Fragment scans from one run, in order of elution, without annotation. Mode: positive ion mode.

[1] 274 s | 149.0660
peaks = [(77.043,20.6),(78.046,2.5),(95.054,36.1),(105.039,100.0),(106.042,8.8),(149.065,22.4)]

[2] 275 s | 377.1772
peaks = [(105.038,42.5),(106.040,3.1),(133.021,3.1),(149.065,9.7),(151.035,2.2),(157.057,3.0),(160.998,9.6),(163.083,3.3),(166.062,2.5),(177.073,2.1),(179.009,21.5),(180.013,2.0),(191.068,10.2),(197.020,35.4),(197.091,7.3),(198.023,2.4),(206.099,2.4),(209.078,15.2),(215.031,64.8),(216.032,4.4),(233.043,3.4),(237.050,3.0),(249.112,3.5),(255.064,3.5),(258.112,100.0),(259.114,4.8),(267.120,2.5),(289.143,2.3),(295.097,28.2),(296.100,3.5),(313.109,33.4),(314.111,4.4),(375.188,3.0)]

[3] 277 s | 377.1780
peaks = [(105.038,23.1),(145.076,7.3),(154.082,2.6),(157.059,3.5),(160.998,10.3),(163.082,2.1),(166.064,2.4),(173.056,3.2),(179.009,21.1),(191.067,9.5),(197.020,39.7),(197.092,24.4),(198.024,3.2),(206.097,11.8),(207.062,2.0),(209.077,11.3),(215.032,67.0),(216.035,5.3),(233.044,4.5),(237.054,2.4),(255.064,5.5),(258.112,100.0),(259.115,6.0),(277.087,8.5),(295.097,50.3),(296.101,6.7),(313.109,27.1),(314.110,3.3),(319.062,3.0)]

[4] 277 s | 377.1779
peaks = [(105.038,24.6),(145.076,9.2),(154.082,3.3),(157.060,3.1),(160.998,9.6),(163.083,2.7),(173.057,3.4),(179.009,20.7),(189.052,2.5),(191.067,9.1),(197.021,38.4),(197.092,22.2),(198.024,3.0),(206.097,12.9),(207.064,2.2),(209.077,10.8),(215.032,61.5),(216.035,4.9),(233.043,4.4),(237.054,2.6),(255.065,5.0),(258.113,100.0),(259.116,4.9),(260.111,2.2),(277.087,9.6),(295.098,50.2),(296.101,6.5),(313.109,28.8),(314.112,3.6),(319.063,2.7)]

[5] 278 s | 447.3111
peaks = [(105.037,5.5),(117.097,2.6),(119.090,1.2),(123.086,3.8),(125.102,3.9),(149.065,4.3),(151.082,1.6),(153.098,1.0),(163.083,17.4),(164.086,1.7),(169.094,2.0),(171.110,1.9),(177.093,1.3),(187.100,1.1),(189.120,2.3),(197.020,2.9),(211.105,1.5),(215.035,2.2),(227.136,9.5),(228.144,1.3),(239.140,5.5),(240.142,1.3),(243.130,2.4),(244.135,1.2),(245.149,3.0),(253.026,1.6),(261.124,2.1),(281.149,1.1),(295.097,1.8),(313.105,1.2),(387.253,4.0),(388.247,1.8),(403.212,2.7),(413.239,2.4),(445.259,33.2),(447.312,100.0)]

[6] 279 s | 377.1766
peaks = [(105.038,30.6),(106.042,2.3),(145.076,8.6),(149.066,2.5),(154.081,5.1),(157.058,2.1),(160.998,13.0),(163.081,3.7),(173.055,4.4),(179.009,28.3),(180.011,2.2),(189.050,3.4),(191.066,13.2),(197.020,56.2),(197.092,22.4),(198.022,4.0),(206.097,13.8),(207.062,4.3),(209.077,12.0),(215.031,91.7),(216.034,6.1),(219.025,2.1),(233.043,6.3),(237.053,2.9),(249.111,2.3),(255.064,5.5),(258.112,100.0),(259.114,4.9),(277.085,10.9),(289.142,3.2),(295.097,59.5),(296.100,8.1),(313.108,33.3),(314.113,5.0),(319.061,3.4)]

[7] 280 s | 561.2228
peaks = [(105.038,3.6),(160.998,6.0),(179.009,10.6),(197.020,20.0),(215.031,37.1),(216.034,3.9),(237.051,4.0),(255.065,6.3),(258.113,2.3),(261.120,16.8),(262.123,3.5),(277.086,5.8),(295.097,43.8),(296.099,8.4),(313.107,60.2),(314.111,10.4),(321.151,2.5),(321.186,4.3),(323.093,100.0),(323.196,3.6),(324.097,17.9),(325.098,2.0),(325.174,2.1),(325.212,3.4),(341.039,2.1),(341.104,75.5),(342.106,11.6),(343.107,2.5),(353.243,2.0),(364.123,2.6),(399.127,4.8),(417.133,2.8),(515.212,6.7),(559.310,2.4),(559.348,2.1)]

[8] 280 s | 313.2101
peaks = [(81.074,2.4),(95.053,2.3),(105.038,38.4),(109.105,2.9),(149.065,100.0),(150.068,6.8),(271.163,6.7),(313.210,67.8)]

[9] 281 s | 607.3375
peaks = [(229.081,2.2),(247.095,5.7),(261.119,9.3),(262.124,4.5),(267.168,2.9),(269.117,6.0),(287.126,8.6),(333.188,2.6),(337.115,2.8),(351.199,6.3),(365.150,15.7),(366.152,20.2),(367.154,5.1),(367.222,2.0),(369.208,41.3),(370.212,7.3),(387.220,100.0),(388.223,16.5),(389.225,2.4),(410.236,2.7),(607.335,5.6)]

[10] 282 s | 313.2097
peaks = [(105.037,39.9),(106.041,2.8),(149.065,100.0),(150.068,5.5),(271.160,7.6),(313.210,56.8)]

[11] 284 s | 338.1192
peaks = [(81.075,21.1),(105.038,65.1),(107.090,24.2),(125.100,20.3),(149.065,41.1),(150.990,30.7),(151.080,26.0),(153.098,20.3),(163.081,43.7),(179.010,26.6),(197.020,47.1),(212.990,22.9),(215.030,100.0),(216.028,20.3),(236.092,20.0),(251.118,23.9),(253.025,31.8),(285.072,41.1),(321.161,20.3),(338.118,85.2)]

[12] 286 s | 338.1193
peaks = [(105.037,86.3),(107.089,18.4),(116.991,19.6),(147.122,19.6),(150.989,33.7),(151.078,21.9),(163.035,17.9),(163.080,30.0),(169.001,23.6),(197.021,57.8),(209.037,22.9),(212.993,20.3),(215.030,59.2),(251.083,19.8),(285.075,21.7),(336.192,23.1),(336.225,23.4),(338.119,100.0)]

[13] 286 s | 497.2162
peaks = [(117.074,8.1),(131.090,3.3),(133.107,4.0),(157.107,3.2),(175.118,8.7),(235.142,2.4),(257.124,3.1),(259.102,21.9),(260.106,3.7),(261.119,100.0),(262.122,10.8),(285.075,2.8),(317.145,8.4),(318.147,2.5),(377.169,16.5),(378.174,4.0),(437.193,22.3),(438.201,4.5),(497.216,24.7)]

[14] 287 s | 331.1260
peaks = [(105.037,34.4),(106.038,2.1),(149.065,100.0),(150.067,7.4),(197.020,2.8),(215.029,3.8),(331.127,29.9)]

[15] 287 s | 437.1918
peaks = [(131.090,2.5),(133.106,3.6),(175.118,14.1),(176.121,2.5),(235.141,25.8),(236.144,5.5),(317.146,6.4),(377.170,18.8),(378.174,3.5),(435.177,100.0),(435.250,3.2),(435.284,3.8),(437.187,9.4)]

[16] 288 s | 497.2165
peaks = [(117.073,4.1),(175.117,4.0),(259.102,100.0),(260.106,14.5),(261.118,51.2),(262.122,6.6),(317.146,4.7),(377.168,8.9),(437.191,12.7),(438.196,3.9),(497.216,14.2)]

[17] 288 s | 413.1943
peaks = [(83.089,17.8),(93.074,6.3),(95.050,6.8),(97.104,64.3),(105.037,26.0),(107.088,17.0),(109.069,5.9),(109.106,8.5),(111.084,7.2),(113.063,9.6),(117.073,13.4),(125.100,92.1),(126.102,5.7),(131.089,8.3),(133.107,8.7),(135.084,7.5),(142.084,7.0),(143.111,5.9),(149.065,100.0),(150.070,10.0),(151.117,5.7),(153.091,9.7),(171.107,26.1),(175.117,15.3),(189.118,44.1),(197.019,6.1),(215.031,19.6),(227.136,29.8),(235.140,15.5),(259.102,21.3),(260.106,8.8),(261.117,21.9),(285.073,7.3),(295.104,13.0),(296.105,10.1),(397.232,7.9)]

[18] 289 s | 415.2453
peaks = [(81.073,5.5),(83.088,13.2),(91.059,3.9),(97.104,50.6),(105.038,17.1),(107.089,27.5),(108.092,5.1),(117.073,7.5),(125.065,4.0),(125.100,100.0),(126.103,6.7),(131.092,5.4),(133.102,5.0),(135.084,9.3),(143.109,4.9),(149.064,19.8),(153.096,7.1),(157.108,4.6),(160.998,4.5),(171.107,26.5),(172.110,7.0),(175.118,8.6),(189.119,44.3),(190.123,5.9),(197.021,5.2),(215.029,9.2),(227.134,29.0),(235.141,4.3),(245.149,4.8),(259.102,17.1),(261.119,23.6),(263.092,3.9),(285.072,4.3),(295.103,5.5),(296.107,7.1),(415.244,24.9)]

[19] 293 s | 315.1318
peaks = [(105.037,34.1),(106.040,3.1),(149.064,100.0),(150.067,7.5),(153.074,4.6),(181.070,2.0),(209.065,20.7),(210.068,2.6),(253.093,5.3)]

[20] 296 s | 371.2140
peaks = [(91.058,2.0),(105.036,6.7),(125.099,2.4),(135.087,2.2),(149.064,6.9),(151.116,2.1),(163.044,3.4),(197.018,3.9),(215.033,4.5),(247.088,2.8),(271.158,3.7),(285.071,2.2),(313.206,17.1),(314.211,5.4),(329.165,8.9),(371.213,100.0)]

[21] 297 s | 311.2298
peaks = [(83.088,3.0),(95.052,3.9),(95.088,4.5),(97.070,2.6),(99.084,2.5),(105.036,42.5),(107.086,3.4),(109.068,5.2),(109.104,5.8),(111.048,2.9),(111.083,2.8),(119.088,6.8),(121.104,4.0),(133.070,3.1),(133.104,3.3),(135.084,2.9),(135.122,2.9),(139.116,5.6),(147.083,2.6),(147.121,2.8),(149.064,100.0),(149.102,2.8),(151.117,6.0),(163.116,4.4),(165.093,4.4),(173.057,2.4),(177.130,2.4),(179.006,3.5),(197.017,9.1),(212.992,3.3),(215.025,8.3),(217.081,6.6),(235.091,12.3),(275.212,2.5),(293.222,5.7),(309.209,2.4)]

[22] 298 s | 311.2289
peaks = [(81.073,2.6),(91.057,2.2),(93.073,3.2),(95.050,4.1),(95.090,2.8),(99.046,2.5),(105.037,44.7),(105.075,2.2),(107.089,2.8),(109.066,2.3),(109.104,2.2),(111.082,2.2),(123.084,3.7),(125.100,4.2),(133.105,3.2),(135.121,3.8),(137.099,2.5),(139.113,2.7),(145.104,3.7),(149.063,100.0),(150.988,2.6),(151.116,2.4),(163.079,2.3),(163.115,2.3),(165.092,3.5),(165.130,2.4),(177.126,2.3),(179.006,3.0),(193.127,3.1),(197.018,6.1),(215.028,7.8),(217.081,5.6),(235.091,16.0),(236.094,3.1),(293.214,3.4),(309.208,3.9)]

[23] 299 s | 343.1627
peaks = [(95.052,2.1),(105.036,100.0),(106.040,8.4),(135.047,8.4),(147.085,2.0),(149.065,19.1),(150.066,4.9),(153.096,3.3),(163.080,90.1),(164.085,10.2),(165.083,2.2),(179.075,18.5),(193.124,2.6),(215.029,4.3),(229.085,2.7),(247.090,4.1),(285.107,5.8)]

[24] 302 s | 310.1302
peaks = [(71.016,9.9),(86.993,4.0),(95.051,4.6),(99.049,3.1),(99.083,3.6),(100.024,9.4),(105.035,11.9),(107.088,6.4),(116.019,25.6),(118.034,21.2),(121.068,4.2),(121.103,3.4),(123.085,3.5),(133.105,4.5),(135.083,3.0),(149.065,9.1),(151.117,4.4),(165.095,7.1),(166.961,100.0),(168.951,3.5),(179.003,3.5),(184.971,10.9),(197.018,9.0),(199.071,3.6),(205.127,7.4),(215.026,4.5),(264.085,3.5),(293.218,5.1)]

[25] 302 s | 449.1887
peaks = [(105.035,2.9),(107.088,1.2),(121.103,1.3),(125.098,1.7),(131.089,1.6),(149.062,3.1),(149.100,1.9),(151.073,1.0),(151.117,1.0),(163.080,1.6),(171.107,1.3),(191.108,1.0),(197.017,2.3),(203.133,1.5),(215.028,5.0),(227.132,2.8),(233.083,3.6),(239.129,1.0),(240.136,1.0),(241.147,1.8),(245.146,2.5),(247.087,1.7),(257.112,1.1),(259.158,3.1),(267.058,1.1),(285.069,1.6),(313.099,1.8),(327.148,1.4),(333.102,16.2),(334.104,3.0),(387.210,1.5),(446.262,1.6),(447.209,1.2),(447.245,3.8),(447.275,4.4),(449.189,100.0)]

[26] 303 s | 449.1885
peaks = [(95.088,0.6),(97.102,1.2),(105.036,2.1),(107.089,1.1),(121.105,1.9),(125.099,2.6),(139.080,0.7),(139.116,2.9),(149.065,1.7),(159.117,0.6),(163.080,1.8),(167.112,0.6),(171.105,1.1),(189.113,1.4),(191.107,0.6),(203.131,1.3),(215.028,1.7),(227.132,2.7),(233.084,3.2),(241.149,4.3),(245.143,2.8),(246.146,0.8),(247.091,1.5),(259.162,3.0),(261.112,1.0),(285.074,0.7),(313.103,0.8),(327.142,0.9),(331.063,0.6),(333.101,27.5),(334.106,5.9),(411.247,1.4),(429.262,0.9),(447.248,1.6),(447.276,1.5),(449.187,100.0)]

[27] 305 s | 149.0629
peaks = [(77.040,28.5),(95.052,35.4),(96.055,2.4),(105.037,100.0),(106.040,6.3),(149.063,19.2)]

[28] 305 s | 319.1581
peaks = [(91.057,2.1),(93.073,2.4),(105.036,12.3),(106.037,4.4),(121.104,2.4),(149.064,9.8),(150.067,8.5),(151.071,6.8),(197.014,2.8),(197.119,19.8),(215.030,5.6),(319.157,100.0)]

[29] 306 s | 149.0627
peaks = [(77.041,31.6),(95.051,34.2),(105.037,100.0),(106.040,8.5),(149.064,19.3)]

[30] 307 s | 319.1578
peaks = [(105.035,17.0),(106.038,5.6),(123.083,3.6),(149.063,19.0),(150.067,8.7),(151.069,7.3),(163.031,4.1),(197.018,3.9),(197.120,21.1),(198.122,4.1),(215.026,10.2),(319.158,100.0)]

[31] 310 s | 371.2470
peaks = [(105.035,0.6),(149.064,0.8),(215.028,0.6),(329.200,10.9),(330.204,2.0),(371.247,100.0)]

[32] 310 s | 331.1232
peaks = [(105.036,29.1),(113.062,6.9),(121.031,31.6),(122.034,2.0),(133.104,2.4),(149.062,100.0),(150.066,8.5),(165.058,30.4),(166.059,2.8),(215.027,3.8)]

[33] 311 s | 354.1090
peaks = [(95.088,35.7),(97.066,24.2),(105.036,84.9),(107.088,33.6),(121.030,28.7),(121.066,23.6),(149.065,34.8),(160.996,35.0),(167.109,25.7),(179.007,41.4),(197.014,38.1),(215.028,100.0),(285.067,27.8),(313.103,25.1),(351.217,25.7),(352.215,30.2)]

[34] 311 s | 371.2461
peaks = [(149.062,0.8),(215.026,0.8),(329.198,10.8),(330.200,1.1),(371.247,100.0)]

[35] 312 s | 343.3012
peaks = [(105.035,48.8),(106.040,3.4),(135.047,4.1),(149.062,4.7),(163.078,40.6),(164.081,4.7),(183.178,4.4),(215.024,2.3),(240.236,100.0),(241.240,14.2)]

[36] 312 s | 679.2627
peaks = [(337.110,53.5),(338.114,9.0),(353.106,2.1),(363.181,2.4),(365.142,100.0),(365.194,2.8),(366.146,23.1),(367.133,3.6),(367.184,2.4)]

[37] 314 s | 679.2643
peaks = [(149.063,3.5),(165.057,4.4),(335.226,2.4),(337.110,34.9),(338.114,5.5),(347.190,2.4),(349.204,3.3),(351.215,2.1),(353.105,100.0),(354.108,9.8),(365.142,73.1),(366.145,14.0),(367.123,3.2),(367.149,2.3)]

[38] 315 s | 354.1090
peaks = [(85.066,17.5),(105.035,63.3),(107.087,16.6),(121.032,45.4),(121.102,15.8),(149.062,45.0),(193.124,16.4),(197.012,20.1),(215.027,68.4),(231.023,19.7),(285.069,22.6),(295.087,23.6),(351.216,36.5),(354.109,100.0)]

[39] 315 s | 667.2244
peaks = [(163.114,2.6),(169.104,3.8),(227.147,15.5),(287.167,5.7),(335.188,7.6),(335.226,8.4),(337.110,100.0),(338.113,21.9),(339.112,2.9),(347.190,2.7),(353.105,84.2),(354.110,17.1),(429.190,3.3),(489.217,8.5),(490.219,2.6),(549.237,14.5),(550.238,4.1),(609.261,35.8),(610.265,9.4)]

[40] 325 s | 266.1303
peaks = [(89.023,11.4),(110.976,9.9),(114.008,21.3),(119.002,6.7),(126.010,10.2),(126.972,25.0),(128.986,16.4),(131.040,10.1),(140.007,21.0),(144.982,25.4),(146.997,13.4),(147.035,9.9),(149.050,22.6),(154.968,5.6),(161.048,6.3),(162.993,25.5),(165.007,12.6),(167.060,21.1),(172.977,11.6),(179.061,5.6),(181.003,8.0),(183.035,11.7),(190.989,21.8),(201.044,27.2),(203.060,7.9),(205.040,13.2),(207.053,14.1),(208.999,30.7),(219.056,100.0),(220.058,7.8),(221.072,9.4),(223.050,8.8),(225.066,8.9),(227.011,12.6),(237.067,75.8),(247.053,5.9)]

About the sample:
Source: Homo sapiens
Mass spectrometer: maXis
Preparation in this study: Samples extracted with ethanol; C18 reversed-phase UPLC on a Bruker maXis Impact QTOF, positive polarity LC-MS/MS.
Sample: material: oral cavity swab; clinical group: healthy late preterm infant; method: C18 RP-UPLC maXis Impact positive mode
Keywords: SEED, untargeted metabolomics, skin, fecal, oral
